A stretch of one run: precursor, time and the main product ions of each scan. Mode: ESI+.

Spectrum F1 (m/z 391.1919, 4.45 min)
130.974 8
211.061 16
335.130 15
359.159 22
360.163 6
374.183 45
375.185 17
376.183 7
389.215 17
391.194 100

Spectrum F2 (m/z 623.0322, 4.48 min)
331.943 13
393.963 24
413.970 15
415.966 14
455.983 21
475.990 21
477.985 39
540.003 100
558.015 31
623.031 89

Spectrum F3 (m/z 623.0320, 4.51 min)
331.945 11
393.963 24
413.971 13
415.966 14
455.983 19
475.990 20
477.985 40
540.004 100
558.015 31
623.032 91

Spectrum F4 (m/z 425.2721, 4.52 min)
112.963 16
130.975 71
148.988 33
167.005 13
167.038 18
185.051 19
213.046 14
280.131 100
281.136 16
425.272 75

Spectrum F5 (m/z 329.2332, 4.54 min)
73.990 12
81.037 12
87.023 36
88.007 17
95.055 18
109.072 25
116.006 24
123.090 15
133.035 100
214.198 65

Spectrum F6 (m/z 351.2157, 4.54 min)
130.977 15
137.990 14
148.988 7
155.020 100
156.021 11
207.012 7
334.185 12
341.202 9
349.222 6
351.217 57

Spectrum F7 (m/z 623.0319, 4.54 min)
331.943 11
393.964 19
413.970 12
415.966 12
455.983 17
475.990 22
477.985 35
540.003 98
558.014 30
623.032 100

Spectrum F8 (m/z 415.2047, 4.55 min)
91.022 6
107.056 11
119.058 100
120.061 12
135.054 11

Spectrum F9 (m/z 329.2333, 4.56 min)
73.990 13
87.023 35
88.007 15
95.055 14
109.072 20
116.006 22
123.090 24
133.035 100
214.199 75
215.203 9

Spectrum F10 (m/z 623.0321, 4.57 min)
393.963 21
413.969 13
415.967 12
455.981 19
475.989 21
477.985 37
540.004 99
541.007 11
558.015 31
623.032 100

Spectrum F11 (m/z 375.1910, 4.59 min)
179.032 8
211.060 19
302.121 8
319.125 11
343.163 71
344.167 18
358.187 100
359.190 29
360.188 7
375.191 99

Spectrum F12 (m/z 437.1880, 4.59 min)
397.174 100
398.177 21
415.184 23
416.189 5
437.188 63

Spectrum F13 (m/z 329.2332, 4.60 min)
133.034 11
167.038 55
168.042 46
185.050 88
186.054 100
196.038 13
213.049 22
214.050 25
280.130 13
281.134 60

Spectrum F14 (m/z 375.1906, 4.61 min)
179.032 9
211.061 18
302.123 6
319.125 12
343.163 64
344.167 16
358.187 93
359.191 28
360.189 6
375.191 100

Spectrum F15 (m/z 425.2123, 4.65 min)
130.975 10
148.988 9
167.039 8
185.050 23
195.035 6
213.048 17
248.102 12
266.115 100
267.118 23
280.130 10

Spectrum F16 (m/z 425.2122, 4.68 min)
130.975 9
148.988 8
167.039 9
185.050 24
195.034 5
213.048 17
248.105 10
266.115 100
267.117 26
280.129 10

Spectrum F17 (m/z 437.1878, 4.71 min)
70.031 13
129.077 8
130.976 7
148.987 11
183.130 9
189.144 6
203.158 8
229.137 9
435.271 9
437.188 100

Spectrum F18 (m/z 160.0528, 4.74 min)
92.989 17
115.025 16
117.029 19
121.006 7
130.038 100
131.043 12
132.054 25
143.048 23
158.038 7
160.052 47

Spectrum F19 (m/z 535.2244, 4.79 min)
70.030 13
129.076 13
405.160 18
423.164 17
443.173 24
461.183 100
462.185 33
479.195 29
532.369 26
533.377 42

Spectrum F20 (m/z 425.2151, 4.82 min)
112.963 6
130.975 35
148.990 27
166.998 15
315.153 33
316.156 9
333.164 100
334.168 16
351.173 45
352.177 12

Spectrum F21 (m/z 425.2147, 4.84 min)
112.962 20
130.976 64
148.988 51
167.005 37
315.151 67
333.164 100
334.166 20
335.173 19
351.175 57
352.179 17

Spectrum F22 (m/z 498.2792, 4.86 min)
88.007 7
98.954 8
154.988 18
173.000 11
239.221 5
313.263 100
314.266 30
326.258 11

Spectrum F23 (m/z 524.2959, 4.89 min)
93.039 4
95.055 11
97.069 6
121.073 5
135.090 10
163.129 4
184.053 5
339.280 100
340.282 30

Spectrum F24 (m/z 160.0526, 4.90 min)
92.988 16
115.026 16
116.033 8
117.029 8
130.038 100
131.043 15
132.054 28
142.039 8
143.047 33
160.053 43

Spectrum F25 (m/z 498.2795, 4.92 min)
88.007 9
98.954 9
154.988 17
172.998 9
184.051 5
313.263 100
314.266 28
326.261 13
327.268 4
329.190 6

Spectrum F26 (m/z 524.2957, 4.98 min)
88.006 7
98.954 8
135.091 6
154.987 17
172.999 14
265.239 8
339.279 100
340.282 33
352.277 14
353.280 6

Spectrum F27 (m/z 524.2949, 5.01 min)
98.954 8
135.090 7
148.990 6
154.988 17
172.999 6
265.239 9
335.188 7
339.279 100
340.282 30
352.273 18

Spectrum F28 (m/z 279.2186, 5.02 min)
67.020 36
79.022 23
81.037 80
93.038 21
95.055 100
105.041 20
107.056 22
109.072 35
131.059 16
135.092 19

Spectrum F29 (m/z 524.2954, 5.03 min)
88.007 11
98.954 7
121.074 6
135.090 9
154.985 13
173.000 7
184.052 37
339.279 100
340.284 33
352.278 15

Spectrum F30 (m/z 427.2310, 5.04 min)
317.167 28
318.173 7
333.166 14
335.180 100
336.185 29
337.187 5
338.197 5
351.176 7
353.191 72
354.192 29

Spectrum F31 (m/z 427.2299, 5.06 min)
130.975 9
148.988 5
317.168 39
333.164 15
335.178 100
336.184 27
351.176 13
353.191 82
354.193 13
355.207 6

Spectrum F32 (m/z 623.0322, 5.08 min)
331.944 12
393.962 25
413.970 17
415.967 14
455.982 21
475.989 23
477.986 39
540.003 100
558.015 33
623.031 89

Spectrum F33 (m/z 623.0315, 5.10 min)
331.944 13
393.963 19
413.970 13
415.966 13
455.983 22
475.990 23
477.985 38
540.003 100
558.014 32
623.032 91

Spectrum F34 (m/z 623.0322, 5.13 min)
331.944 12
393.962 25
413.970 15
415.967 13
455.983 19
475.988 22
477.986 38
540.004 100
558.016 35
623.032 94

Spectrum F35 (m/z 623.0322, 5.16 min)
331.943 13
393.964 25
413.970 15
415.967 17
455.983 20
475.990 22
477.985 38
540.003 100
558.015 31
623.031 88

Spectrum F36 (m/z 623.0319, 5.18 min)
331.944 13
393.964 22
413.972 14
415.965 14
455.983 21
475.990 22
477.985 36
540.004 100
558.014 34
623.031 86

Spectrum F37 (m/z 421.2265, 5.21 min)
110.044 41
130.975 66
146.957 37
148.988 66
167.002 35
203.025 13
221.037 26
321.133 64
419.174 62
421.226 100

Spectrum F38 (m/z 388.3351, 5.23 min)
114.061 19
132.077 61
148.992 10
150.087 4
176.984 4
283.249 100
284.251 24

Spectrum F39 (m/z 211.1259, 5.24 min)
70.030 63
86.064 27
98.029 95
114.063 21
138.103 57
154.051 88
155.053 15
155.130 34
183.128 21
211.127 100

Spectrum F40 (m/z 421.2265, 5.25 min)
100.962 44
112.963 38
130.975 94
146.956 41
148.989 100
156.051 48
167.001 97
321.135 40
351.955 30
421.221 28

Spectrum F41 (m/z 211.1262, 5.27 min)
70.030 81
72.009 16
86.064 41
98.029 78
114.064 38
138.101 63
154.049 88
155.131 18
183.128 37
211.126 100

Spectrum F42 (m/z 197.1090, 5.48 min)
70.031 43
72.046 20
98.030 74
124.086 39
141.114 11
153.042 19
154.050 100
169.110 35
180.080 8
197.109 50

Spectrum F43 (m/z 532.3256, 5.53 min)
102.062 8
136.036 4
311.283 100
312.288 28
529.356 10
530.356 6
532.328 23

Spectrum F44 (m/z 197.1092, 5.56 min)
70.030 38
72.046 19
98.030 100
100.044 11
124.085 56
141.111 15
154.049 97
155.057 10
169.112 41
197.109 41

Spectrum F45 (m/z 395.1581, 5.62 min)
267.159 4
395.158 100

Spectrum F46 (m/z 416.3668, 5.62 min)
88.044 6
114.063 6
132.076 72
133.079 8
150.088 7
311.283 100
312.287 31
416.365 19

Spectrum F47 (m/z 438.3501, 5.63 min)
70.030 4
114.066 3
132.076 73
133.079 6
229.137 10
326.195 4
395.157 62
396.159 14
397.154 3
438.351 100

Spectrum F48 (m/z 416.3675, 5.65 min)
88.044 6
114.063 11
132.076 87
133.080 5
136.050 6
150.088 5
165.030 4
311.283 100
312.286 27
416.367 19

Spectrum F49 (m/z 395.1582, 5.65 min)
171.042 4
395.159 100

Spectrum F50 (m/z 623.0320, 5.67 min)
331.944 13
393.963 24
413.971 16
415.967 16
455.982 20
475.989 24
477.985 37
540.004 100
558.015 34
623.032 96

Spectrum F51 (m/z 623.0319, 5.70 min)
331.944 11
393.964 22
413.970 13
415.966 12
455.983 19
475.990 21
477.985 41
540.004 100
558.014 34
623.032 99

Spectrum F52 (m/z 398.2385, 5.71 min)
340.349 2
396.218 2
398.238 100

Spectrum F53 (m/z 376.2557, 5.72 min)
86.027 24
117.042 16
119.058 65
131.059 10
145.076 100
146.082 14
157.077 8
159.093 50
160.097 12
376.255 11

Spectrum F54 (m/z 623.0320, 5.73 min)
331.943 10
393.964 22
413.971 15
415.966 11
455.983 19
475.989 19
477.984 33
540.004 100
558.015 32
623.032 99

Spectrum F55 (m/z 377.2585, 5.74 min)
86.028 23
117.041 18
119.059 66
131.057 17
145.077 100
146.080 16
157.080 11
159.093 55
375.290 16
377.255 14

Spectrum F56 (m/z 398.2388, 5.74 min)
221.093 3
398.238 100

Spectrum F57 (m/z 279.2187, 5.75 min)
67.019 30
79.021 13
81.037 80
93.038 10
95.054 100
105.040 15
107.058 13
109.072 54
121.073 16
123.090 13

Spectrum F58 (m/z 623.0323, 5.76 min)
331.943 12
393.964 21
413.971 14
415.965 12
455.983 19
475.990 21
477.985 35
540.004 100
558.014 28
623.032 94

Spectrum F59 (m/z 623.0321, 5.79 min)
393.963 23
413.970 13
415.967 12
455.983 16
475.989 21
477.985 36
540.004 100
541.007 10
558.014 30
623.031 95

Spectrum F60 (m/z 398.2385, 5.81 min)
157.074 8
311.285 19
398.238 100

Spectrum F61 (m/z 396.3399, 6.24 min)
81.036 5
86.064 100
87.066 13
93.038 6
95.055 5
121.073 10
132.077 98
133.079 16
135.093 12
209.061 5

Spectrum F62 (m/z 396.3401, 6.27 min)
81.036 5
86.064 100
87.068 8
95.055 5
121.074 12
129.044 6
132.076 61
135.092 6
394.321 5

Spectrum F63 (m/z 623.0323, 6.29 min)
331.943 12
393.963 21
413.970 15
415.965 12
455.982 19
475.991 20
477.985 35
540.004 100
558.016 30
623.032 91

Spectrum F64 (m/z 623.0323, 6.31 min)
331.943 13
393.964 23
413.970 14
415.966 14
455.982 22
475.989 21
477.985 39
540.004 100
558.015 33
623.032 100

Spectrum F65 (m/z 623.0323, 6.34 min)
331.944 11
393.964 19
415.966 12
455.982 17
475.990 20
477.986 35
540.004 96
541.006 11
558.015 30
623.032 100

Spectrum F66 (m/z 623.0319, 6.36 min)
331.944 13
393.963 26
413.971 13
415.967 15
455.983 16
475.988 23
477.985 36
540.004 100
558.015 33
623.032 97

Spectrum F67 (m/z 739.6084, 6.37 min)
198.955 13
381.289 100
382.293 29
385.226 8

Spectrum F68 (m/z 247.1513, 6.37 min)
83.029 7
98.030 12
107.030 5
120.054 9
124.060 100
125.062 7
148.065 19
153.042 5
154.050 21
165.090 7

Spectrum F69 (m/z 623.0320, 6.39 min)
393.964 23
413.971 13
415.967 15
455.983 19
475.989 22
477.986 40
540.004 99
541.005 11
558.015 35
623.033 100

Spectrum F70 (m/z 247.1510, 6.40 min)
83.026 5
107.031 9
120.054 25
124.060 100
125.046 5
125.062 5
148.062 20
154.051 15
165.093 14
172.088 5

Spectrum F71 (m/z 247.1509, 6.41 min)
70.030 4
107.030 8
120.053 18
124.060 100
148.063 25
154.051 15
165.093 9

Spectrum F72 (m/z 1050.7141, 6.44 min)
227.158 34
342.193 43
455.281 63
465.326 24
483.340 29
596.426 31
699.466 100
700.472 41
937.626 25
1050.711 77

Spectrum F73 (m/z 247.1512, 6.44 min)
83.027 7
107.030 10
120.054 23
124.059 100
125.064 4
148.063 28
154.051 24
165.092 13

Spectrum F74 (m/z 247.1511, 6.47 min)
70.032 5
98.032 5
120.052 15
124.060 100
125.063 4
148.063 23
154.052 13

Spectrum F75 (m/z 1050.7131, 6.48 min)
227.159 20
342.192 20
352.239 21
455.282 43
465.328 18
483.339 28
596.425 28
699.466 100
700.473 23
1050.711 68

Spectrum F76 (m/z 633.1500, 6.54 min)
223.048 2
225.028 2
286.996 2
301.054 2
355.059 2
356.060 2
357.061 2
361.019 2
373.087 1
633.150 100

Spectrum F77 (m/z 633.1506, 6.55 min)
73.011 2
225.043 2
284.996 2
286.001 2
300.050 2
301.049 2
355.060 3
357.054 3
358.059 2
633.150 100

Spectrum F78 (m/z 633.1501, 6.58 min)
73.013 3
223.048 5
225.035 3
284.997 4
301.056 4
355.061 7
356.063 7
357.059 15
360.025 3
633.149 100

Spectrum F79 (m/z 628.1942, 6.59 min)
223.046 53
225.025 28
284.997 41
285.997 15
299.049 42
355.061 100
356.060 43
357.059 17
359.020 20
371.092 12

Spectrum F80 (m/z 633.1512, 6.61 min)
223.042 9
225.029 10
236.110 6
286.999 5
301.043 6
355.060 6
356.061 7
357.060 15
631.399 5
633.149 100

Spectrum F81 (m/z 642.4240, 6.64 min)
133.058 2
188.084 2
255.221 3
283.249 4
284.257 2
311.282 3
391.295 2
523.466 2
640.582 4
642.426 100

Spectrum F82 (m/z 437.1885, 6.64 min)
123.016 4
183.130 8
209.061 4
229.137 11
326.193 5
435.230 3
435.290 4
435.319 4
437.187 100

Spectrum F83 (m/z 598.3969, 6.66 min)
133.060 3
166.067 2
235.114 1
299.240 1
311.279 1
312.314 2
595.273 2
595.378 1
596.602 4
598.397 100

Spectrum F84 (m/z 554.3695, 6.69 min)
97.069 1
133.061 2
211.124 1
229.137 6
244.114 1
551.504 5
551.626 3
552.366 2
552.639 2
554.370 100

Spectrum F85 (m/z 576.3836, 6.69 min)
89.028 2
133.059 4
573.399 2
574.349 2
574.421 2
576.384 100

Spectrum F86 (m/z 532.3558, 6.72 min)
162.883 2
163.884 1
166.066 2
361.182 4
377.199 2
495.294 13
496.296 3
530.335 6
532.356 100

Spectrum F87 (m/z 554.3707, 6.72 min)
183.129 3
211.128 6
229.137 11
326.204 3
551.500 16
551.628 5
552.368 4
552.517 5
552.628 4
554.369 100

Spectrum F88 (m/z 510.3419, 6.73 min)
89.028 2
177.092 2
256.249 7
283.248 7
507.329 2
507.382 2
510.342 100

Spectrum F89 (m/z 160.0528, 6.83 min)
115.026 21
117.032 18
118.036 10
130.039 100
131.042 15
132.055 30
142.039 5
143.047 19
160.054 45

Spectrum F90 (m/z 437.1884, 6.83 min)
123.016 8
229.139 7
303.107 5
326.198 10
437.189 100

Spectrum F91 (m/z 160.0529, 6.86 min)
103.027 8
115.026 30
117.030 18
120.014 5
130.039 100
131.042 17
132.056 18
143.047 44
144.051 7
160.051 26

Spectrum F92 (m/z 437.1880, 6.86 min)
183.127 9
229.137 13
435.267 5
437.187 100

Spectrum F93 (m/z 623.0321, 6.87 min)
331.944 11
393.963 22
413.971 14
415.967 15
455.983 21
475.990 25
477.985 36
540.003 100
558.015 34
623.031 93

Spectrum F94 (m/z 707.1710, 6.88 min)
194.982 5
299.050 4
301.052 3
355.062 3
356.060 7
357.055 4
361.016 3
537.486 9
538.485 3
707.171 100

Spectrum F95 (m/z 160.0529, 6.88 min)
115.026 17
117.029 18
118.034 5
130.039 100
132.054 19
143.048 23
160.053 24

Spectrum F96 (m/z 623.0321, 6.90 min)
331.943 12
393.965 23
413.970 15
415.968 14
455.982 21
475.989 24
477.985 39
540.003 100
558.014 32
623.032 93

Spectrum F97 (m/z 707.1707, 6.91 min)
194.983 6
225.044 2
299.048 4
355.061 5
356.061 5
357.058 6
360.018 2
537.486 6
551.329 2
707.171 100

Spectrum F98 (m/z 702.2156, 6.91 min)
194.983 75
223.045 43
284.996 21
299.052 52
341.010 15
355.061 100
356.060 38
357.061 25
359.020 54
371.094 32

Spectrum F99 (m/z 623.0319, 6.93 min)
393.963 21
413.971 13
415.967 13
455.982 19
475.990 23
477.985 38
540.005 100
541.008 10
558.017 31
623.032 99

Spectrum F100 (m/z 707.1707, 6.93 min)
194.984 7
223.045 3
355.062 5
356.062 3
357.058 6
495.261 3
537.485 6
551.322 4
607.394 4
707.171 100

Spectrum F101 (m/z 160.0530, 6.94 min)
115.027 17
117.030 15
130.039 100
131.044 18
132.053 33
133.055 6
142.039 8
143.048 18
160.053 28

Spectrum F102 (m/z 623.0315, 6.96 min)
331.943 12
393.963 22
413.971 16
415.966 14
455.982 18
475.989 22
477.985 38
540.003 100
558.015 32
623.031 92

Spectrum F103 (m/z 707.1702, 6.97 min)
194.983 80
357.060 14
495.264 29
510.457 14
537.487 78
538.495 14
551.325 20
607.391 20
663.459 18
707.169 100

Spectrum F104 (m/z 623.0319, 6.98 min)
331.943 11
393.963 23
413.971 13
415.966 14
455.983 20
475.990 21
477.985 37
540.004 100
558.015 30
623.031 84

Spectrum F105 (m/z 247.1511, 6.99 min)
83.028 7
98.030 6
107.030 11
120.054 6
124.060 100
125.062 7
148.062 25
154.050 6
165.090 11
189.096 5

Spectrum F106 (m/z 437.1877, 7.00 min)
193.072 5
211.123 11
229.137 17
237.093 6
267.096 8
435.228 6
437.186 100

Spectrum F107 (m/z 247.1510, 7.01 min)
83.028 5
107.032 9
120.053 10
124.060 100
125.062 8
148.062 27
154.051 7
165.091 5

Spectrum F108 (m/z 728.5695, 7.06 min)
194.983 10
259.228 14
272.245 15
276.255 100
277.259 24
294.268 10
368.307 13
530.491 22
685.437 47
686.441 22

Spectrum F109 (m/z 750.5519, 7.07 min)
194.982 2
320.241 1
353.148 1
496.317 1
570.482 1
575.458 1
747.488 1
750.552 100

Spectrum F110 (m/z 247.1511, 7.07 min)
107.031 4
120.054 10
124.060 100
125.062 9
148.062 21
154.049 6
165.091 10

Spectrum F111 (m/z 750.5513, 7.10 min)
194.984 14
195.989 1
198.957 5
341.260 1
353.149 6
552.514 1
575.462 2
577.519 2
747.486 1
750.551 100

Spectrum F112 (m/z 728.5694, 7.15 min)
194.983 18
272.244 9
276.255 50
277.259 13
368.309 8
530.491 12
548.503 8
685.438 100
686.440 49
687.439 13

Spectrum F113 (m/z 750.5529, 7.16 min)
154.098 2
194.982 4
198.952 3
320.250 2
353.149 6
354.148 2
553.513 1
575.461 1
747.488 2
750.552 100

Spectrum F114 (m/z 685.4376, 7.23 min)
510.465 1
685.437 100

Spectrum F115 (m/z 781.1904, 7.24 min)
223.047 6
299.052 9
300.053 5
301.049 6
355.059 13
356.062 9
357.059 11
359.022 7
371.094 5
781.190 100

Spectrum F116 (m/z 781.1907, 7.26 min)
122.071 4
284.999 5
299.053 6
355.060 11
356.063 10
357.061 9
359.020 4
361.017 5
371.093 4
781.190 100

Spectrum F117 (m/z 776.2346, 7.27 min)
223.048 25
284.997 20
299.049 38
355.061 100
356.061 38
357.058 20
359.018 41
360.021 14
371.094 27
429.085 24

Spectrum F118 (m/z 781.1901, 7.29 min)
105.041 4
122.069 6
284.998 5
299.051 10
300.053 4
355.060 12
356.056 5
357.059 11
607.394 4
781.192 100

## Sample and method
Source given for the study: Skin microbe isolates
Mass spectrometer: impact HD
Sample: material: culture extract of skin isolate; medium: TSB; extract: SPE HLB, 100% MeOH elution; setting: human skin isolate
Project: Human Skin Microbiome Isolates
Repository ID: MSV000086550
